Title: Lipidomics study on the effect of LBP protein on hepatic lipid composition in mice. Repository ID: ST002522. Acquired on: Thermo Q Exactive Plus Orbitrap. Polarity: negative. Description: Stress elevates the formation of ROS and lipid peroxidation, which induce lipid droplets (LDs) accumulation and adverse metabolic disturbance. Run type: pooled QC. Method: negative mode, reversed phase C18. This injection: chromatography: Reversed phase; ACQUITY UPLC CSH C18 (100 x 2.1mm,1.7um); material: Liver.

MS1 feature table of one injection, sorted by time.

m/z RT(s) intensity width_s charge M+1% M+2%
785.4913 452 5.6e5 15 1 24 -
1151.6995 452 3.0e5 7 1 62 -
616.4582 452 2.6e5 10 - - -
931.4883 452 2.6e5 6 1 55 -
934.4971 452 1.8e5 7 - - -
301.5414 452 1.7e5 7 - - -
999.4762 452 1.5e5 6 1 41 -
952.4821 452 1.1e5 7 - - -
719.5302 453 8.5e5 7 1 45 -
758.4722 453 2.2e5 15 - - -
787.5179 453 1.7e5 4 - - -
341.1065 453 8.4e4 28 - - -
1017.4881 455 5.9e5 7 1 50 -
656.4506 455 4.6e5 7 1 39 -
837.4844 455 4.1e5 7 - - -
960.5133 455 3.7e5 7 1 56 -
1085.4730 455 3.2e5 7 - - -
591.4643 455 2.9e5 6 - - -
814.5145 455 2.1e5 11 - - -
1011.4713 455 2.0e5 10 - - -
491.3562 455 1.7e5 43 - - -
724.4376 455 1.5e5 6 - - -
954.4972 455 1.4e5 6 - - -
718.4243 455 1.1e5 7 - - -
821.5291 456 1.0e6 14 - - -
694.4263 456 4.7e5 7 - - -
664.4153 456 3.7e5 8 1 42 -
855.4990 456 2.3e5 8 1 67 -
220.3784 456 2.0e5 7 - - -
782.5292 456 1.6e5 8 1 47 -
387.1119 456 1.5e5 23 - - -
215.0201 456 1.5e5 265 - - -
889.5214 456 1.4e5 8 - - -
981.4370 456 1.1e5 8 - - -
1096.4919 456 1.0e5 18 - - -
223.1320 456 8.2e4 18 - - -
228.7969 456 8.1e4 32 - - -
834.5032 457 7.7e5 6 1 53 -
1034.5298 457 5.1e5 7 1 74 24
1028.5066 457 2.0e5 12 1 63 -
1102.5168 457 1.9e5 6 1 64 -
780.5135 457 1.8e5 10 - - -
224.6390 457 1.5e5 6 - - -
214.9958 457 1.4e5 340 - - -
688.4161 457 1.3e5 6 - - -
202.0127 457 9.4e4 26 - - -
344.1328 457 9.1e4 25 - - -
701.4229 459 7.8e5 4 - - -
1253.7643 459 4.0e5 5 - - -
838.5116 459 3.7e5 7 - - -
778.5047 459 3.1e5 14 1 57 -
710.4725 459 2.9e5 6 - - -
212.1349 459 2.7e5 7 - - -
1046.4859 459 2.5e5 7 - - -
901.5423 459 2.0e5 10 - - -
888.5259 459 1.5e5 6 - - -
212.3860 459 1.3e5 10 - - -
212.1409 459 1.1e5 11 - - -
204.0283 459 9.7e4 54 - - -
225.1113 459 8.3e4 46 - - -
1052.5020 460 4.9e5 8 1 50 -
978.4982 460 3.1e5 7 1 51 -
906.4986 460 3.1e5 7 - - -
813.5120 460 2.6e5 6 - - -
900.5029 460 2.4e5 8 - - -
1243.7353 460 1.9e5 8 - - -
994.4688 460 1.8e5 7 - - -
607.4183 460 1.8e5 5 - - -
908.4916 460 1.6e5 7 - - -
493.2387 460 1.6e5 44 - - -
1062.4575 460 1.5e5 8 - - -
1000.4890 460 1.1e5 7 - - -
962.5212 460 1.1e5 17 - - -
788.5214 460 1.1e5 10 - - -
267.1947 460 9.9e4 35 - - -
990.4676 460 9.4e4 12 - - -
341.2674 460 8.7e4 22 - - -
467.2394 460 8.5e4 19 - - -
658.3962 460 8.2e4 17 - - -
976.4792 462 1.3e5 8 - - -
1120.4885 462 1.3e5 14 - - -
257.1013 462 9.8e4 19 - - -
1336.6743 462 8.7e4 5 - - -
443.2985 462 8.7e4 47 - - -
904.5948 463 1.8e5 5 - - -
874.4799 464 5.2e5 8 1 81 -
792.5774 464 4.7e5 7 1 45 -
201.6232 464 2.2e5 8 - - -
961.5181 464 1.3e5 7 - - -
228.9582 464 1.1e5 26 - - -
201.6289 464 1.1e5 7 - - -
700.4763 464 1.1e5 6 - - -
236.1035 464 1.0e5 28 - - -
892.5261 466 6.5e5 8 - - -
964.4499 466 5.4e5 8 1 48 24
871.5452 466 4.5e5 7 1 76 -
890.4446 466 4.0e5 8 1 46 -
906.4174 466 3.1e5 8 1 59 -
813.5347 466 2.9e5 6 - - -
958.4352 466 2.7e5 17 1 64 -
